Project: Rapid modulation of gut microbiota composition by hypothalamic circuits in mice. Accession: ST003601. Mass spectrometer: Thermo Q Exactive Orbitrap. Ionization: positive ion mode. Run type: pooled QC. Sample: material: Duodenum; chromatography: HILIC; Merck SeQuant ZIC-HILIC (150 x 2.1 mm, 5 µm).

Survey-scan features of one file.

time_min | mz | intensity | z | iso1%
12.97 | 98.071 | 3.6e4 | - | -
12.97 | 396.310 | 3.5e4 | - | -
13.03 | 133.061 | 1.4e6 | - | -
13.03 | 123.055 | 9.9e5 | - | -
13.03 | 266.160 | 8.7e5 | - | -
13.03 | 350.734 | 7.5e5 | - | -
13.03 | 88.076 | 7.0e5 | - | -
13.03 | 358.208 | 6.1e5 | - | -
13.03 | 700.460 | 5.2e5 | - | -
13.03 | 177.102 | 3.8e5 | - | -
13.03 | 439.266 | 3.1e5 | - | -
13.03 | 343.208 | 2.3e5 | - | -
13.03 | 114.074 | 1.4e5 | - | -
13.03 | 228.128 | 1.2e5 | - | -
13.03 | 421.255 | 1.2e5 | - | -
13.03 | 190.144 | 9.6e4 | - | -
13.03 | 151.087 | 8.7e4 | - | -
13.03 | 157.097 | 8.3e4 | - | -
13.03 | 634.540 | 6.0e4 | - | -
13.03 | 154.097 | 4.4e4 | - | -
13.03 | 81.065 | 4.0e4 | - | -
13.03 | 183.975 | 3.3e4 | - | -
13.08 | 142.948 | 2.3e5 | - | -
13.08 | 235.092 | 1.6e5 | - | -
13.08 | 415.193 | 8.1e4 | - | -
13.08 | 414.198 | 6.3e4 | - | -
13.13 | 114.062 | 7.4e5 | - | -
13.13 | 114.091 | 1.3e5 | - | -
13.19 | 204.098 | 3.5e5 | - | -
13.19 | 430.302 | 1.3e5 | - | -
13.19 | 469.276 | 9.5e4 | - | -
13.19 | 387.271 | 7.4e4 | - | -
13.19 | 186.087 | 5.2e4 | - | -
13.24 | 137.046 | 1.8e6 | - | -
13.24 | 248.124 | 6.6e5 | - | -
13.24 | 106.053 | 9.1e4 | - | -
13.24 | 368.229 | 8.7e4 | - | -
13.24 | 224.113 | 6.9e4 | - | -
13.24 | 444.317 | 4.9e4 | - | -
13.24 | 223.988 | 4.7e4 | - | -
13.24 | 87.055 | 3.5e4 | - | -
13.30 | 122.084 | 1.6e6 | - | -
13.30 | 100.076 | 1.5e6 | - | -
13.30 | 227.125 | 1.3e6 | - | -
13.30 | 141.113 | 9.5e5 | - | -
13.30 | 373.281 | 4.4e5 | 1 | 20
13.30 | 114.034 | 3.0e5 | - | -
13.30 | 70.065 | 2.6e5 | - | -
13.30 | 375.223 | 1.5e5 | - | -
13.30 | 131.118 | 1.3e5 | - | -
13.30 | 601.334 | 1.1e5 | - | -
13.30 | 319.125 | 9.9e4 | - | -
13.30 | 150.077 | 8.4e4 | - | -
13.30 | 130.109 | 8.3e4 | - | -
13.30 | 434.780 | 5.9e4 | - | -
13.30 | 209.946 | 5.2e4 | - | -
13.30 | 167.081 | 4.5e4 | - | -
13.35 | 108.068 | 4.8e5 | - | -
13.35 | 138.102 | 4.6e5 | - | -
13.35 | 484.324 | 1.1e5 | - | -
13.41 | 67.042 | 5.2e5 | - | -
13.41 | 221.018 | 1.5e5 | - | -
13.41 | 179.064 | 8.1e4 | - | -
13.41 | 143.118 | 6.6e4 | - | -
13.41 | 178.123 | 6.1e4 | - | -
13.46 | 258.128 | 1.3e6 | - | -
13.46 | 104.107 | 1.2e6 | 1 | 8
13.46 | 257.999 | 1.2e6 | - | -
13.46 | 98.983 | 5.8e5 | - | -
13.46 | 83.040 | 2.6e5 | - | -
13.46 | 443.589 | 1.4e5 | - | -
13.46 | 759.571 | 6.8e4 | - | -
13.51 | 64.526 | 1.6e6 | - | -
13.51 | 308.090 | 1.2e6 | - | -
13.51 | 86.071 | 5.3e5 | - | -
13.51 | 382.226 | 4.9e5 | - | -
13.51 | 71.072 | 3.2e5 | - | -
13.51 | 591.350 | 1.3e5 | - | -
13.51 | 344.228 | 1.0e5 | - | -
13.51 | 173.129 | 9.5e4 | - | -
13.51 | 115.072 | 8.9e4 | - | -
13.51 | 96.057 | 8.8e4 | - | -
13.51 | 140.011 | 7.6e4 | - | -
13.51 | 187.144 | 6.8e4 | - | -
13.51 | 185.092 | 6.5e4 | - | -
13.51 | 92.110 | 6.2e4 | - | -
13.57 | 371.169 | 7.3e5 | - | -
13.57 | 84.057 | 6.8e5 | - | -
13.57 | 83.058 | 6.1e5 | - | -
13.57 | 266.160 | 4.9e5 | - | -
13.57 | 131.081 | 4.0e5 | - | -
13.57 | 117.066 | 3.4e5 | - | -
13.57 | 387.296 | 2.2e5 | - | -
13.57 | 83.081 | 2.2e5 | - | -
13.57 | 515.355 | 2.2e5 | - | -
13.57 | 103.087 | 1.3e5 | - | -
13.57 | 80.037 | 6.2e4 | - | -
13.62 | 163.071 | 5.2e5 | - | -
13.67 | 269.160 | 1.7e6 | - | -
13.67 | 62.060 | 1.4e6 | - | -
13.67 | 275.135 | 1.1e6 | - | -
13.67 | 72.081 | 6.3e5 | - | -
13.67 | 387.271 | 5.2e5 | - | -
13.67 | 608.088 | 2.5e5 | - | -
13.67 | 133.097 | 2.4e5 | - | -
13.67 | 114.073 | 2.4e5 | - | -
13.67 | 157.061 | 2.4e5 | - | -
13.67 | 625.114 | 2.3e5 | - | -
13.67 | 115.072 | 1.2e5 | - | -
13.67 | 106.069 | 1.0e5 | - | -
13.67 | 196.097 | 6.4e4 | - | -
13.67 | 166.072 | 4.6e4 | - | -
13.67 | 87.055 | 4.4e4 | - | -
13.67 | 146.060 | 4.1e4 | - | -
13.73 | 114.062 | 7.8e5 | - | -
13.73 | 456.318 | 2.3e5 | - | -
13.73 | 542.068 | 1.4e5 | - | -
13.73 | 81.042 | 1.4e5 | - | -
13.73 | 140.082 | 1.3e5 | - | -
13.73 | 138.058 | 1.2e5 | - | -
13.73 | 430.302 | 9.7e4 | - | -
13.73 | 182.092 | 9.1e4 | - | -
13.73 | 132.113 | 4.5e4 | - | -
13.73 | 138.055 | 4.0e4 | - | -
13.78 | 100.076 | 1.8e6 | - | -
13.78 | 261.119 | 6.2e5 | - | -
13.78 | 372.224 | 2.5e5 | - | -
13.78 | 283.101 | 2.1e5 | - | -
13.78 | 324.059 | 1.6e5 | - | -
13.78 | 204.087 | 1.5e5 | - | -
13.78 | 613.344 | 9.0e4 | - | -
13.78 | 123.099 | 6.1e4 | - | -
13.83 | 146.081 | 7.4e5 | - | -
13.83 | 437.250 | 5.5e5 | 1 | 22
13.83 | 189.123 | 3.3e5 | - | -
13.83 | 376.295 | 2.3e5 | - | -
13.83 | 110.027 | 2.0e5 | - | -
13.83 | 215.139 | 1.5e5 | - | -
13.83 | 114.056 | 1.5e5 | - | -
13.83 | 352.296 | 1.3e5 | - | -
13.83 | 142.061 | 1.1e5 | - | -
13.83 | 114.076 | 1.0e5 | - | -
13.83 | 502.498 | 8.6e4 | - | -
13.83 | 213.123 | 8.4e4 | - | -
13.83 | 233.107 | 7.2e4 | - | -
13.83 | 123.092 | 6.9e4 | - | -
13.83 | 300.201 | 6.7e4 | - | -
13.83 | 158.964 | 5.4e4 | - | -
13.83 | 208.119 | 5.4e4 | - | -
13.83 | 192.077 | 5.1e4 | - | -
13.83 | 103.054 | 4.6e4 | - | -
13.83 | 170.081 | 4.5e4 | - | -
13.83 | 149.071 | 4.3e4 | - | -
13.83 | 158.081 | 4.3e4 | - | -
13.83 | 195.113 | 4.2e4 | - | -
13.83 | 230.186 | 3.9e4 | - | -
13.89 | 114.070 | 6.4e5 | - | -
13.89 | 374.182 | 2.6e5 | - | -
13.89 | 142.026 | 2.5e5 | - | -
13.89 | 560.319 | 1.0e5 | - | -
13.89 | 114.078 | 8.4e4 | - | -
13.89 | 351.700 | 6.5e4 | - | -
13.89 | 416.286 | 6.2e4 | - | -
13.89 | 419.240 | 6.1e4 | - | -
13.89 | 127.050 | 4.9e4 | - | -
13.89 | 226.012 | 4.8e4 | - | -
13.89 | 300.289 | 4.6e4 | - | -
13.89 | 154.097 | 4.4e4 | - | -
13.94 | 227.125 | 1.8e6 | 1 | 7
13.94 | 193.082 | 1.4e6 | - | -
13.94 | 115.063 | 1.2e6 | - | -
13.94 | 234.108 | 9.5e5 | - | -
13.94 | 88.076 | 7.0e5 | 1 | 5
13.94 | 128.082 | 2.0e5 | - | -
13.94 | 110.060 | 1.3e5 | - | -
13.94 | 294.129 | 1.2e5 | - | -
13.94 | 153.066 | 1.1e5 | - | -
13.94 | 123.099 | 6.7e4 | - | -
13.94 | 131.120 | 6.3e4 | - | -
13.94 | 152.107 | 5.6e4 | - | -
13.94 | 154.086 | 5.5e4 | - | -
13.94 | 124.087 | 5.1e4 | - | -
13.94 | 228.122 | 5.0e4 | - | -
13.94 | 212.103 | 4.4e4 | - | -
13.94 | 103.955 | 3.7e4 | - | -
13.94 | 168.113 | 3.3e4 | - | -
13.99 | 136.048 | 6.8e5 | - | -
13.99 | 303.145 | 4.8e5 | - | -
13.99 | 245.186 | 3.8e5 | - | -
13.99 | 114.098 | 2.8e5 | - | -
13.99 | 340.198 | 2.5e5 | - | -
13.99 | 142.948 | 1.1e5 | - | -
13.99 | 152.022 | 9.2e4 | - | -
13.99 | 360.166 | 9.0e4 | - | -
13.99 | 411.235 | 8.2e4 | - | -
13.99 | 345.249 | 7.3e4 | - | -
13.99 | 90.052 | 6.7e4 | - | -
13.99 | 83.067 | 4.7e4 | - | -
13.99 | 419.188 | 4.6e4 | - | -
13.99 | 635.543 | 4.2e4 | - | -
14.05 | 425.250 | 2.6e5 | - | -
14.05 | 90.977 | 1.0e5 | - | -
14.05 | 242.150 | 4.2e4 | - | -
14.05 | 172.108 | 3.5e4 | - | -
14.05 | 176.128 | 3.3e4 | - | -
14.10 | 359.265 | 5.4e5 | 1 | 19
14.10 | 334.662 | 1.7e5 | - | -
14.15 | 460.313 | 4.3e5 | - | -
14.15 | 220.093 | 3.8e5 | - | -
14.15 | 391.237 | 1.9e5 | - | -
14.15 | 127.033 | 1.4e5 | - | -
14.15 | 361.208 | 7.8e4 | - | -
14.15 | 179.118 | 4.7e4 | - | -
14.15 | 462.273 | 4.5e4 | - | -
14.15 | 406.295 | 4.4e4 | - | -
14.15 | 95.064 | 4.4e4 | - | -
14.15 | 404.192 | 4.4e4 | - | -
14.15 | 137.051 | 4.2e4 | - | -
14.15 | 150.091 | 3.6e4 | - | -
14.15 | 174.128 | 3.6e4 | - | -
14.15 | 127.061 | 3.4e4 | - | -
14.21 | 456.293 | 2.8e5 | 1 | 21
14.21 | 114.033 | 2.2e5 | - | -
14.21 | 363.206 | 1.9e5 | - | -
14.21 | 614.387 | 1.7e5 | - | -
14.21 | 231.170 | 1.2e5 | - | -
14.21 | 441.245 | 1.2e5 | - | -
14.21 | 228.650 | 1.1e5 | - | -
14.21 | 181.988 | 1.1e5 | - | -
14.21 | 362.759 | 9.2e4 | - | -
14.21 | 417.245 | 9.0e4 | - | -
14.21 | 160.133 | 6.0e4 | - | -
14.21 | 175.954 | 3.7e4 | - | -
14.21 | 109.072 | 3.7e4 | - | -
14.26 | 72.081 | 7.2e5 | 1 | 4
14.26 | 301.187 | 4.0e5 | - | -
14.26 | 60.081 | 2.6e5 | - | -
14.26 | 545.304 | 2.3e5 | - | -
14.26 | 486.303 | 1.2e5 | - | -
14.26 | 348.070 | 1.1e5 | - | -
14.26 | 148.993 | 1.1e5 | - | -
14.26 | 482.272 | 1.0e5 | - | -
14.26 | 90.057 | 1.0e5 | - | -
14.26 | 92.059 | 1.0e5 | - | -
14.26 | 378.162 | 9.3e4 | - | -
14.26 | 116.072 | 9.3e4 | - | -
14.26 | 632.340 | 9.1e4 | - | -
14.26 | 132.107 | 8.3e4 | - | -
14.26 | 183.988 | 6.5e4 | - | -
14.26 | 87.044 | 5.8e4 | - | -
14.26 | 389.239 | 4.9e4 | - | -
14.26 | 150.128 | 4.6e4 | - | -
14.26 | 442.277 | 4.4e4 | - | -
14.26 | 170.118 | 4.2e4 | - | -
14.26 | 532.269 | 3.9e4 | - | -
14.26 | 388.305 | 3.7e4 | - | -
14.26 | 239.149 | 3.7e4 | - | -
14.26 | 142.097 | 3.6e4 | - | -
14.26 | 116.090 | 3.3e4 | - | -
14.31 | 137.046 | 1.7e6 | - | -
14.31 | 111.044 | 3.5e5 | - | -
14.31 | 114.034 | 2.7e5 | - | -
14.31 | 107.967 | 2.1e5 | - | -
14.31 | 370.208 | 2.0e5 | - | -
14.31 | 114.085 | 6.1e4 | - | -
14.31 | 377.299 | 5.8e4 | - | -
14.31 | 123.941 | 5.7e4 | - | -
14.31 | 126.091 | 5.5e4 | - | -
14.31 | 114.047 | 5.2e4 | - | -
14.31 | 146.097 | 4.8e4 | - | -
14.31 | 171.113 | 4.5e4 | - | -
14.31 | 210.112 | 3.4e4 | - | -
14.37 | 342.156 | 4.7e5 | - | -
14.37 | 373.255 | 3.4e5 | - | -
14.37 | 533.329 | 1.8e5 | - | -
14.37 | 274.212 | 1.2e5 | - | -
14.37 | 209.946 | 6.5e4 | - | -
14.37 | 223.988 | 6.1e4 | - | -
14.37 | 114.082 | 5.9e4 | - | -
14.37 | 331.233 | 5.3e4 | - | -
14.37 | 427.229 | 5.2e4 | - | -
14.37 | 80.948 | 5.1e4 | - | -
14.37 | 114.050 | 4.3e4 | - | -
14.37 | 81.048 | 4.1e4 | - | -
14.37 | 200.103 | 3.9e4 | - | -
14.42 | 269.161 | 9.0e5 | - | -
14.42 | 340.198 | 7.5e5 | - | -
14.42 | 354.213 | 2.8e5 | - | -
14.42 | 130.061 | 4.4e4 | - | -
14.42 | 446.297 | 4.4e4 | - | -
14.42 | 99.042 | 3.6e4 | - | -
14.47 | 287.117 | 1.6e6 | - | -
14.47 | 88.076 | 6.7e5 | - | -
14.47 | 359.240 | 2.4e5 | - | -
14.47 | 607.229 | 1.0e5 | - | -
14.47 | 167.081 | 5.2e4 | - | -
14.53 | 114.063 | 6.3e5 | - | -
14.53 | 384.772 | 3.5e5 | 2 | 55
14.53 | 326.182 | 1.4e5 | - | -
14.53 | 154.097 | 7.4e4 | - | -
14.53 | 786.599 | 7.1e4 | - | -
14.53 | 184.108 | 6.0e4 | - | -
14.53 | 269.107 | 5.8e4 | - | -
14.53 | 81.064 | 5.1e4 | - | -
14.53 | 172.097 | 4.1e4 | - | -
14.58 | 469.663 | 1.3e5 | - | -
14.58 | 218.150 | 5.1e4 | - | -
14.58 | 92.002 | 3.7e4 | - | -
14.58 | 72.044 | 3.7e4 | - | -
14.64 | 123.055 | 1.1e6 | - | -
14.64 | 185.071 | 6.6e5 | - | -
14.64 | 125.000 | 6.4e5 | - | -
14.64 | 98.984 | 2.6e5 | - | -
14.64 | 131.081 | 2.0e5 | - | -
14.64 | 166.026 | 1.9e5 | - | -
14.64 | 102.066 | 1.2e5 | - | -
14.64 | 91.783 | 1.1e5 | - | -
14.64 | 641.738 | 1.0e5 | - | -
14.64 | 140.011 | 6.4e4 | - | -
14.64 | 78.046 | 4.1e4 | - | -
14.69 | 389.121 | 1.1e6 | 1 | 8
14.69 | 297.132 | 9.7e5 | 1 | 12
14.69 | 222.029 | 7.1e5 | - | -
14.69 | 184.080 | 6.8e5 | - | -
14.69 | 184.087 | 3.5e5 | - | -
14.69 | 184.058 | 3.0e5 | - | -
14.69 | 474.266 | 2.6e5 | - | -
14.69 | 572.188 | 2.2e5 | - | -
14.69 | 561.196 | 1.9e5 | - | -
14.69 | 278.160 | 1.4e5 | - | -
14.69 | 394.098 | 1.4e5 | - | -
14.69 | 184.137 | 1.1e5 | - | -
14.69 | 480.654 | 9.4e4 | - | -
14.69 | 427.106 | 7.9e4 | - | -
14.69 | 283.998 | 7.8e4 | - | -
14.69 | 415.175 | 7.6e4 | - | -
14.69 | 770.847 | 7.4e4 | - | -
14.69 | 286.597 | 6.8e4 | - | -
14.69 | 80.973 | 6.7e4 | - | -
14.69 | 146.165 | 6.3e4 | - | -
14.69 | 442.277 | 6.3e4 | - | -
14.69 | 182.092 | 5.2e4 | - | -
14.69 | 164.107 | 4.3e4 | - | -
14.69 | 210.123 | 3.9e4 | - | -
14.69 | 73.084 | 3.4e4 | - | -
14.74 | 60.081 | 3.0e5 | - | -
14.74 | 214.647 | 2.8e5 | - | -
14.74 | 114.099 | 2.1e5 | - | -
14.74 | 297.588 | 6.5e4 | - | -
14.74 | 97.063 | 5.1e4 | - | -
14.79 | 269.161 | 7.8e5 | - | -
14.79 | 86.096 | 6.7e5 | - | -
14.79 | 428.287 | 4.8e5 | - | -
14.79 | 70.065 | 2.4e5 | - | -
14.79 | 93.065 | 8.9e4 | - | -
14.79 | 383.204 | 8.7e4 | - | -
14.79 | 121.084 | 8.6e4 | - | -
14.79 | 134.106 | 8.6e4 | - | -
14.79 | 87.044 | 7.9e4 | - | -
14.79 | 90.078 | 6.5e4 | - | -
14.79 | 170.081 | 4.8e4 | - | -
14.79 | 162.058 | 4.5e4 | - | -
14.79 | 172.133 | 4.0e4 | - | -
14.85 | 385.256 | 1.4e5 | - | -
14.85 | 438.211 | 1.3e5 | - | -
14.85 | 373.255 | 8.3e4 | - | -
14.85 | 423.235 | 6.9e4 | - | -
14.85 | 454.302 | 6.8e4 | - | -
14.85 | 109.076 | 4.8e4 | - | -
14.85 | 199.108 | 4.4e4 | - | -
14.85 | 160.108 | 3.2e4 | - | -
14.90 | 322.187 | 1.4e6 | 1 | 15
14.90 | 356.193 | 2.8e5 | - | -
14.90 | 74.071 | 8.5e4 | - | -
14.90 | 460.233 | 3.7e4 | - | -
14.95 | 62.060 | 9.9e5 | - | -
14.95 | 72.081 | 7.9e5 | - | -
14.95 | 61.040 | 5.2e5 | - | -
14.95 | 374.239 | 5.0e5 | - | -
14.95 | 365.218 | 3.4e5 | - | -
14.95 | 359.240 | 2.2e5 | - | -
14.95 | 300.682 | 1.5e5 | - | -
14.95 | 332.237 | 1.1e5 | - | -
14.95 | 85.076 | 3.7e4 | - | -
14.95 | 183.113 | 3.7e4 | - | -
15.01 | 84.057 | 4.8e5 | - | -
15.01 | 395.229 | 3.7e5 | - | -
15.01 | 457.240 | 2.0e5 | - | -
15.01 | 634.323 | 1.9e5 | - | -
15.01 | 225.123 | 1.1e5 | - | -
15.01 | 317.665 | 8.2e4 | - | -
15.01 | 465.107 | 7.7e4 | - | -
15.01 | 123.100 | 7.2e4 | - | -
15.01 | 256.175 | 5.8e4 | - | -
15.01 | 166.081 | 5.4e4 | - | -
15.01 | 186.124 | 4.8e4 | - | -
15.01 | 230.186 | 4.8e4 | - | -
15.01 | 95.056 | 4.2e4 | - | -
15.01 | 402.271 | 4.0e4 | - | -
15.01 | 257.161 | 3.7e4 | - | -
